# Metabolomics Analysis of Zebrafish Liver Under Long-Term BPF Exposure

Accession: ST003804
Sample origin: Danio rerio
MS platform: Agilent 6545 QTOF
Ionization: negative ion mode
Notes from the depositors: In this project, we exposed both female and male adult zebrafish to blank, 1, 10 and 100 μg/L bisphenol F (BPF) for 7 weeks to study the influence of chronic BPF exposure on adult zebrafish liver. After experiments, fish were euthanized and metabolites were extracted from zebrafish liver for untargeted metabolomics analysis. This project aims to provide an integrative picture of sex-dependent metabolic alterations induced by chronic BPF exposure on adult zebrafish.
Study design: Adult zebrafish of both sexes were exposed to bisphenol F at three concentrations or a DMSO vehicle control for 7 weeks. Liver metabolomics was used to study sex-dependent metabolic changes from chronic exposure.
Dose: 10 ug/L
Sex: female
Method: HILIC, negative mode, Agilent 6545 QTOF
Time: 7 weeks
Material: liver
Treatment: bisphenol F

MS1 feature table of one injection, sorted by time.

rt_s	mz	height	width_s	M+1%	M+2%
64	873.6	2.5e2	6	-	-
65	784.5	3.9e2	5	-	-
65	884.6	3.0e2	4	-	-
66	336.1	4.0e2	6	-	-
66	800.5	2.8e2	4	-	-
72	381.2	4.2e2	8	-	-
73	264.1	4.2e2	5	-	-
74	290.1	3.8e2	8	-	-
75	481.2	4.4e2	6	-	-
77	93.0	4.3e2	43	-	-
79	140.1	4.2e2	10	-	-
80	173.1	3.0e2	5	-	-
81	147.0	2.7e2	5	-	-
84	105.9	4.1e2	14	-	-
86	553.3	3.1e2	9	-	-
90	485.1	3.2e2	10	-	-
93	75.0	3.4e2	7	-	-
95	284.3	3.1e2	8	-	-
96	92.0	3.8e2	14	-	-
96	121.0	3.8e2	7	-	-
98	150.0	4.0e2	72	-	-
99	213.0	4.5e2	10	-	-
101	203.9	4.3e2	10	-	-
101	844.6	4.3e2	10	-	-
102	846.6	4.6e2	9	-	-
102	205.9	4.1e2	10	-	-
102	804.6	3.7e2	8	-	-
102	117.9	3.6e2	14	-	-
102	848.6	3.6e2	7	-	-
102	265.1	3.5e2	10	-	-
102	788.5	3.3e2	7	-	-
103	966.0	3.3e2	31	-	-
104	842.5	4.4e2	10	-	-
104	553.3	4.3e2	9	-	-
104	198.0	4.2e2	7	-	-
104	529.3	3.9e2	9	-	-
104	791.5	3.9e2	8	-	-
104	381.2	3.2e2	8	-	-
105	869.6	4.6e2	13	-	-
105	834.5	4.0e2	7	-	-
105	105.9	3.2e2	5	-	-
106	895.6	3.8e2	11	-	-
109	570.3	4.5e2	5	-	-
109	171.1	3.6e2	38	-	-
110	296.1	4.5e2	5	-	-
112	81.0	3.5e2	17	-	-
114	89.0	4.2e2	11	-	-
115	165.0	2.9e2	4	-	-
116	93.0	4.1e2	28	-	-
117	256.2	3.6e2	35	-	-
118	143.0	3.9e2	38	-	-
119	284.3	4.1e2	9	-	-
120	408.0	3.5e2	5	-	-
122	129.1	2.8e2	13	-	-
122	485.1	2.7e2	7	-	-
129	127.0	3.1e2	8	-	-
129	125.9	2.6e2	9	-	-
130	123.9	4.3e2	38	-	-
133	323.1	3.2e2	6	-	-
133	238.1	3.2e2	7	-	-
134	339.2	3.2e2	31	-	-
137	208.0	3.9e2	7	-	-
137	100.0	2.6e2	7	-	-
138	350.2	3.3e2	9	-	-
138	89.0	3.2e2	20	-	-
138	485.1	2.7e2	11	-	-
140	105.9	3.0e2	7	-	-
142	85.0	3.5e2	5	-	-
142	256.2	3.1e2	17	-	-
143	154.9	3.8e2	29	-	-
148	81.0	2.4e2	5	-	-
149	272.9	4.4e2	105	-	-
150	189.0	3.4e2	10	-	-
152	236.0	3.6e2	8	-	-
152	273.1	3.6e2	10	-	-
153	147.0	4.4e2	6	-	-
153	405.1	3.9e2	9	-	-
157	254.0	3.3e2	7	-	-
163	101.1	4.6e2	12	-	-
163	395.0	4.5e2	12	-	-
164	256.2	3.4e2	19	-	-
164	85.0	3.4e2	12	-	-
165	187.0	4.5e2	21	-	-
165	217.1	2.6e2	8	-	-
166	149.0	3.5e2	13	-	-
168	340.0	4.2e2	11	-	-
169	448.0	4.3e2	10	-	-
169	477.2	2.5e2	6	-	-
170	312.1	4.1e2	13	-	-
170	71.0	2.9e2	6	-	-
172	259.1	3.5e2	11	-	-
173	343.1	3.2e2	10	-	-
174	105.9	2.4e2	11	-	-
176	297.2	3.5e2	50	-	-
176	195.9	2.6e2	10	-	-
177	81.0	2.7e2	10	-	-
179	212.0	4.3e2	14	-	-
180	384.0	4.5e2	13	-	-
180	966.0	3.2e2	59	-	-
181	198.0	4.3e2	14	-	-
181	258.9	4.1e2	122	-	-
181	284.3	3.6e2	64	-	-
181	85.0	2.7e2	10	-	-
183	370.0	3.7e2	9	-	-
184	150.0	3.2e2	38	-	-
185	93.0	4.3e2	82	-	-
188	180.0	3.9e2	18	-	-
189	454.1	3.2e2	6	-	-
192	85.0	3.1e2	24	-	-
193	279.0	3.8e2	8	-	-
198	392.1	4.5e2	20	-	-
201	204.0	3.9e2	18	-	-
203	208.9	2.9e2	8	-	-
204	351.0	3.9e2	15	-	-
205	369.1	3.4e2	18	-	-
205	966.0	2.7e2	6	-	-
206	117.0	3.9e2	29	-	-
208	229.0	3.0e2	7	-	-
209	105.9	3.1e2	25	-	-
210	81.0	3.3e2	41	-	-
210	171.1	2.9e2	55	-	-
211	190.0	2.4e2	6	-	-
214	403.9	4.0e2	13	-	-
215	216.1	4.5e2	24	-	-
217	966.0	2.7e2	10	-	-
220	154.1	4.6e2	27	-	-
220	85.0	4.5e2	16	-	-
220	125.9	2.6e2	10	-	-
221	154.9	2.5e2	4	-	-
222	256.2	3.1e2	8	-	-
223	183.0	2.4e2	9	-	-
229	184.1	3.8e2	21	-	-
232	87.0	3.9e2	39	-	-
233	105.9	3.0e2	10	-	-
234	383.0	3.5e2	11	-	-
235	157.1	4.2e2	57	-	-
238	361.1	3.7e2	4	-	-
238	101.1	3.6e2	33	-	-
238	966.0	3.1e2	9	-	-
245	126.0	4.1e2	6	-	-
245	242.1	3.5e2	11	-	-
245	92.0	2.8e2	7	-	-
249	123.9	4.6e2	112	-	-
249	587.3	3.5e2	5	-	-
250	393.1	4.1e2	10	-	-
252	188.1	4.0e2	9	-	-
256	89.0	3.7e2	14	-	-
261	560.9	3.9e2	172	-	-
261	525.2	3.8e2	5	-	-
268	256.1	3.8e2	20	-	-
269	103.0	3.4e2	5	-	-
271	336.1	3.3e2	15	-	-
273	136.0	3.6e2	17	-	-
273	87.0	2.9e2	9	-	-
275	149.0	4.3e2	4	-	-
276	102.1	4.4e2	9	-	-
279	169.9	4.4e2	7	-	-
279	158.0	3.1e2	8	-	-
280	75.0	3.3e2	27	-	-
281	302.0	2.5e2	6	-	-
282	87.0	3.6e2	13	-	-
286	169.1	4.4e2	16	-	-
286	143.1	3.9e2	33	-	-
286	237.1	3.7e2	12	-	-
288	187.0	3.8e2	5	-	-
288	336.9	2.8e2	9	-	-
289	232.9	3.8e2	11	-	-
289	152.0	2.7e2	9	-	-
291	288.9	3.4e2	7	-	-
293	111.0	4.6e2	47	-	-
293	165.0	4.4e2	13	-	-
293	133.0	4.4e2	6	-	-
293	136.9	4.1e2	5	-	-
293	312.9	4.0e2	6	-	-
293	330.9	3.3e2	5	-	-
294	140.1	3.9e2	20	-	-
294	248.1	3.6e2	8	-	-
295	256.1	4.6e2	10	-	-
295	92.9	3.3e2	6	-	-
296	199.8	4.3e2	4	-	-
296	136.9	4.2e2	6	-	-
297	157.1	3.7e2	13	-	-
300	81.0	3.8e2	43	-	-
301	163.0	3.2e2	5	-	-
303	115.1	4.5e2	16	-	-
303	85.0	3.3e2	9	-	-
303	309.0	3.1e2	6	-	-
304	157.1	3.8e2	13	-	-
307	161.0	2.9e2	12	-	-
309	279.1	3.5e2	6	-	-
309	140.1	3.2e2	16	-	-
310	237.1	3.7e2	30	-	-
311	88.0	3.6e2	4	-	-
311	273.0	2.7e2	14	-	-
312	143.1	3.9e2	24	-	-
312	173.1	3.8e2	8	-	-
313	169.1	3.4e2	23	-	-
314	157.1	4.2e2	13	-	-
314	293.2	4.1e2	56	-	-
315	175.0	4.0e2	11	-	-
315	171.0	3.6e2	6	-	-
316	250.1	4.2e2	7	-	-
317	185.0	2.9e2	7	-	-
319	291.2	4.0e2	7	-	-
322	222.1	4.0e2	7	-	-
322	140.1	3.6e2	27	-	-
322	101.1	2.7e2	11	-	-
324	101.0	4.5e2	66	-	-
324	181.1	3.8e2	8	-	-
326	190.0	3.2e2	15	-	-
328	157.1	3.6e2	11	-	-
330	87.0	4.0e2	61	-	-
332	402.0	4.2e2	9	-	-
332	377.0	3.5e2	5	-	-
333	85.0	3.8e2	34	-	-
334	115.1	3.9e2	10	-	-
334	414.1	3.2e2	4	-	-
335	188.0	3.2e2	8	-	-
336	404.0	3.0e2	5	-	-
338	157.1	3.2e2	5	-	-
341	196.1	4.0e2	13	-	-
341	206.0	3.2e2	10	-	-
342	158.0	4.2e2	7	-	-
342	90.0	4.2e2	19	-	-
343	173.1	4.0e2	12	-	-
343	560.9	3.7e2	51	-	-
343	148.1	3.5e2	6	-	-
344	215.1	4.2e2	18	-	-
345	181.0	4.3e2	16	-	-
345	473.2	3.0e2	10	-	-
345	263.1	2.9e2	5	-	-
345	130.0	2.8e2	8	-	-
346	201.0	3.4e2	20	-	-
346	157.1	3.4e2	10	-	-
346	164.0	3.2e2	6	-	-
347	117.0	4.3e2	16	-	-
347	111.0	3.8e2	21	-	-
347	169.1	3.1e2	12	-	-
347	354.1	2.9e2	6	-	-
348	293.2	3.3e2	19	-	-
348	237.1	3.0e2	14	-	-
349	254.0	3.0e2	13	-	-
350	229.0	4.1e2	12	-	-
351	349.2	4.5e2	15	-	-
353	157.1	3.1e2	6	-	-
354	141.0	3.3e2	7	-	-
355	172.0	4.2e2	5	-	-
355	191.1	3.6e2	6	-	-
355	95.0	3.1e2	8	-	-
357	143.1	4.2e2	15	-	-
359	105.9	3.7e2	32	-	-
365	630.1	4.4e2	6	-	-
366	111.9	3.1e2	7	-	-
367	626.1	4.3e2	5	-	-
367	999.1	3.9e2	11	-	-
369	631.1	3.2e2	4	-	-
373	239.1	4.1e2	7	-	-
375	157.1	4.2e2	29	-	-
375	108.0	3.4e2	5	-	-
379	165.0	4.0e2	7	-	-
380	404.1	4.3e2	6	-	-
380	143.1	3.2e2	16	-	-
381	560.9	3.5e2	25	-	-
382	146.0	3.7e2	6	-	-
382	103.0	2.3e2	7	-	-
384	157.1	3.4e2	21	-	-
384	292.1	3.0e2	4	-	-
385	167.0	2.5e2	10	-	-
387	481.2	3.9e2	4	-	-
389	105.9	4.4e2	26	-	-
390	143.1	3.5e2	16	-	-
391	286.1	3.1e2	4	-	-
395	87.0	3.6e2	20	-	-
395	171.0	2.8e2	6	-	-
396	83.0	4.3e2	27	-	-
397	533.1	3.8e2	4	-	-
398	89.0	3.1e2	19	-	-
399	324.1	4.3e2	4	-	-
401	157.1	3.4e2	11	-	-
401	223.0	3.3e2	4	-	-
404	635.1	3.7e2	4	-	-
409	143.1	3.4e2	16	-	-
410	261.1	3.2e2	6	-	-
411	382.6	4.1e2	6	-	-
411	321.1	3.8e2	5	-	-
411	221.1	3.1e2	7	-	-
414	234.1	4.5e2	5	-	-
414	121.0	2.6e2	13	-	-
415	560.9	2.8e2	17	-	-
418	114.0	2.9e2	7	-	-
423	152.0	4.3e2	6	-	-
427	269.1	4.3e2	6	-	-
428	233.1	3.4e2	6	-	-
429	557.1	3.8e2	5	-	-
429	193.0	3.5e2	10	-	-
432	83.0	3.7e2	12	-	-
432	560.9	3.2e2	12	-	-
433	96.0	3.6e2	11	-	-
433	157.1	3.3e2	72	-	-
433	135.0	3.2e2	9	-	-
434	115.1	4.5e2	23	-	-
436	169.0	4.0e2	5	-	-
442	166.1	3.4e2	64	-	-
444	192.0	3.6e2	4	-	-
445	549.2	3.8e2	17	-	-
445	96.0	3.0e2	7	-	-
447	930.2	3.7e2	7	-	-
448	560.9	2.8e2	27	-	-
449	445.0	4.5e2	5	-	-
449	220.0	4.1e2	4	-	-
450	201.1	4.3e2	5	-	-
452	327.0	4.6e2	5	-	-
452	143.1	3.4e2	39	-	-
452	699.1	3.1e2	4	-	-
456	175.0	3.6e2	12	-	-
457	305.0	4.4e2	6	-	-
457	322.0	3.5e2	4	-	-
461	519.1	3.2e2	5	-	-
463	763.2	3.4e2	15	-	-
464	163.0	3.2e2	6	-	-
466	260.0	3.5e2	7	-	-
467	535.0	3.3e2	5	-	-
467	387.0	3.1e2	5	-	-
468	115.1	4.0e2	45	-	-
472	161.0	3.7e2	16	-	-
482	445.0	3.3e2	5	-	-
482	554.1	3.1e2	4	-	-
484	766.0	4.5e2	5	-	-
484	143.9	3.4e2	10	-	-
490	157.1	3.4e2	11	-	-
491	129.0	4.1e2	7	-	-
492	250.0	2.9e2	4	-	-
494	742.1	3.4e2	4	-	-
495	143.1	3.2e2	20	-	-
499	226.9	2.8e2	4	-	-
505	293.2	3.1e2	6	-	-
505	157.1	2.7e2	6	-	-
505	166.1	2.5e2	11	-	-
507	96.0	3.6e2	59	-	-
511	77.0	3.8e2	76	-	-
516	115.1	4.1e2	39	-	-
516	305.6	3.1e2	5	-	-
518	121.0	2.9e2	17	-	-
526	143.1	3.1e2	10	-	-
531	436.8	3.6e2	5	-	-
531	338.8	3.2e2	4	-	-
533	358.8	2.8e2	5	-	-
534	140.9	3.7e2	7	-	-
535	222.9	3.6e2	8	-	-
536	166.9	3.9e2	10	-	-
556	522.0	3.2e2	11	-	-
563	143.1	3.2e2	48	-	-
564	157.1	3.0e2	15	-	-
566	191.0	3.4e2	12	-	-
566	97.0	3.1e2	30	-	-
572	107.9	2.8e2	13	-	-
576	157.1	2.6e2	23	-	-
579	232.9	2.7e2	11	-	-
580	115.1	4.0e2	132	-	-
581	85.0	2.6e2	6	-	-
586	191.0	3.4e2	11	-	-
589	97.0	3.8e2	39	-	-
589	81.0	2.9e2	16	-	-
592	232.9	2.7e2	9	-	-
601	232.9	3.1e2	4	-	-
601	107.9	2.6e2	16	-	-
606	238.9	3.6e2	6	-	-
609	81.0	2.9e2	17	-	-
618	97.0	4.1e2	29	-	-
620	293.2	4.2e2	173	-	-
625	143.1	3.3e2	16	-	-
628	81.0	2.4e2	17	-	-
636	560.9	3.1e2	60	-	-
636	143.1	2.7e2	8	-	-
642	97.0	3.5e2	31	-	-
645	97.0	3.7e2	25	-	-
647	143.1	2.5e2	8	-	-
666	560.9	3.3e2	83	-	-
673	107.9	3.2e2	15	-	-
690	81.0	3.2e2	39	-	-
703	157.1	3.1e2	13	-	-
708	97.0	3.4e2	13	-	-
716	194.9	3.9e2	18	-	-
716	116.9	2.4e2	6	-	-
726	115.1	3.7e2	62	-	-
727	194.9	2.8e2	5	-	-
743	87.0	2.8e2	9	-	-
743	97.0	2.6e2	8	-	-
747	81.0	3.2e2	32	-	-
748	115.1	3.2e2	14	-	-
751	143.1	2.7e2	11	-	-
757	293.2	2.9e2	5	-	-
761	250.0	3.2e2	6	-	-
762	97.0	3.3e2	19	-	-
768	293.2	3.0e2	8	-	-
771	339.9	3.1e2	18	-	-
778	293.2	3.2e2	25	-	-
794	339.9	2.6e2	13	-	-
802	96.0	3.2e2	16	-	-
807	293.2	2.5e2	9	-	-
